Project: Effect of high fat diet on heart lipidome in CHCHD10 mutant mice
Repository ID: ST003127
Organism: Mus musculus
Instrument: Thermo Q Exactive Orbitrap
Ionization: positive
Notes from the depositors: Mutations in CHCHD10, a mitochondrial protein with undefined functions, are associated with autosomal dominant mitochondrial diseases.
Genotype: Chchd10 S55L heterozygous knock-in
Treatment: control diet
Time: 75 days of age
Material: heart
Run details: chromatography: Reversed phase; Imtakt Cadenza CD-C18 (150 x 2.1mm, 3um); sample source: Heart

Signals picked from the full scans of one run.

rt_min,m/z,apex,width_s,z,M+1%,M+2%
24.90,536.1659,2.1e5,113,-,-,-
24.92,857.7564,1.2e6,10,1,65,19
24.92,579.5346,7.3e5,11,1,39,-
24.92,873.7291,2.6e5,7,1,48,-
24.92,473.3992,1.9e5,166,-,-,-
24.94,936.8919,7.0e5,12,1,55,15
24.94,1058.9978,4.3e5,11,1,89,35
24.94,923.8818,3.3e5,12,-,-,-
24.94,556.4420,2.1e5,162,-,-,-
24.96,784.5844,2.5e6,5,1,45,-
24.96,782.5689,1.2e6,5,-,-,-
24.96,917.7917,8.6e5,13,1,55,-
24.96,808.5838,7.6e5,5,-,-,-
24.96,834.6007,7.4e5,5,-,-,-
24.96,748.5269,4.7e5,8,-,-,-
24.96,663.9489,4.7e5,187,-,-,-
24.96,895.8071,4.2e5,17,1,51,-
24.96,704.6332,3.9e5,7,1,41,-
24.96,627.5344,3.9e5,5,-,-,-
24.96,383.3668,3.8e5,10,1,32,-
24.96,790.5369,3.8e5,7,-,-,-
24.96,848.8063,3.6e5,13,1,68,-
24.96,734.5697,3.2e5,6,-,-,-
24.96,794.5676,2.1e5,8,-,-,-
24.98,938.8518,3.1e6,17,1,66,-
24.98,822.7908,3.0e5,11,1,70,-
24.98,996.9317,2.4e5,12,1,68,-
25.00,982.8765,1.3e6,21,1,69,-
25.00,944.8623,9.7e5,13,1,74,-
25.00,943.8066,3.8e5,15,1,55,-
25.02,671.5732,2.3e6,9,1,47,15
25.02,918.8468,2.1e6,12,1,62,-
25.02,867.8196,7.1e5,17,1,30,-
25.02,1008.8910,5.7e5,15,1,66,-
25.02,1017.9392,3.4e5,7,1,55,-
25.02,687.5463,2.9e5,9,1,58,-
25.02,970.8762,2.5e5,21,-,-,-
25.02,1034.9072,2.0e5,27,-,-,-
25.06,892.8313,1.7e6,12,1,65,-
25.06,662.7169,2.1e5,9,1,63,-
25.08,784.5844,2.6e6,5,1,46,-
25.08,760.5835,1.7e6,5,1,51,-
25.08,782.5692,1.4e6,5,-,-,-
25.08,810.5999,1.2e6,5,1,55,-
25.08,866.8152,1.1e6,16,-,-,-
25.08,834.6004,9.8e5,5,1,50,26
25.08,808.5843,8.8e5,5,-,-,-
25.08,789.6189,8.0e5,5,1,21,-
25.08,748.5270,5.3e5,6,-,-,-
25.08,766.5353,4.7e5,6,-,-,-
25.08,792.5527,4.4e5,43,1,52,-
25.08,734.5686,4.2e5,4,-,-,-
25.08,766.5817,2.5e5,139,-,-,-
25.08,787.6668,2.4e5,9,-,-,-
25.08,746.5650,2.4e5,33,-,-,-
25.08,745.5566,2.2e5,10,-,-,-
25.12,589.5552,2.8e6,9,1,41,13
25.12,946.9155,1.3e6,7,1,54,19
25.12,893.7918,9.8e5,10,1,67,-
25.12,718.6492,6.9e5,7,1,57,16
25.12,932.8998,5.1e5,5,-,-,-
25.12,972.9320,3.4e5,9,1,60,-
25.12,871.8101,3.2e5,10,1,72,31
25.12,990.8833,2.7e5,17,1,60,-
25.12,918.8852,2.1e5,12,1,72,-
25.14,867.7771,3.7e6,9,1,58,20
25.14,845.7951,1.2e6,10,1,67,21
25.14,737.0577,7.1e5,195,-,-,-
25.14,906.8842,4.5e5,4,-,-,-
25.14,883.7472,3.6e5,6,1,63,-
25.14,904.8689,3.5e5,6,1,61,-
25.14,664.9461,3.4e5,166,-,-,-
25.14,1028.9559,2.0e5,10,1,86,40
25.16,841.7613,2.7e6,9,1,60,18
25.16,819.7795,1.2e6,7,1,64,18
25.16,920.8997,7.4e5,10,1,78,-
25.16,963.8333,4.6e5,11,-,-,-
25.16,878.8529,2.6e5,9,1,86,-
25.16,952.7542,1.9e5,10,1,54,-
25.18,537.5237,2.5e6,9,1,42,8
25.18,984.8931,1.1e6,12,1,68,-
25.18,815.7455,6.2e5,7,1,67,18
25.18,857.7319,2.7e5,9,1,61,-
25.18,892.8694,1.9e5,7,1,53,-
25.20,810.7901,2.8e6,9,1,60,16
25.20,937.8172,9.4e5,10,1,48,-
25.20,1016.9560,3.9e5,10,1,84,28
25.20,793.7630,3.5e5,7,1,54,-
25.20,1002.9417,2.5e5,11,1,78,-
25.22,911.8019,1.3e6,9,1,50,11
25.22,964.8689,6.4e5,24,1,81,-
25.22,990.9404,4.9e5,9,1,69,26
25.22,976.9254,3.4e5,10,1,72,-
25.22,927.7766,2.2e5,6,1,69,-
25.24,885.7870,4.5e5,9,1,59,20
25.24,735.0625,3.6e5,189,-,-,-
25.24,964.9251,2.7e5,9,1,60,-
25.24,680.4805,2.6e5,169,-,-,-
25.24,633.5317,2.3e5,187,-,-,-
25.26,940.8685,1.7e6,12,1,65,-
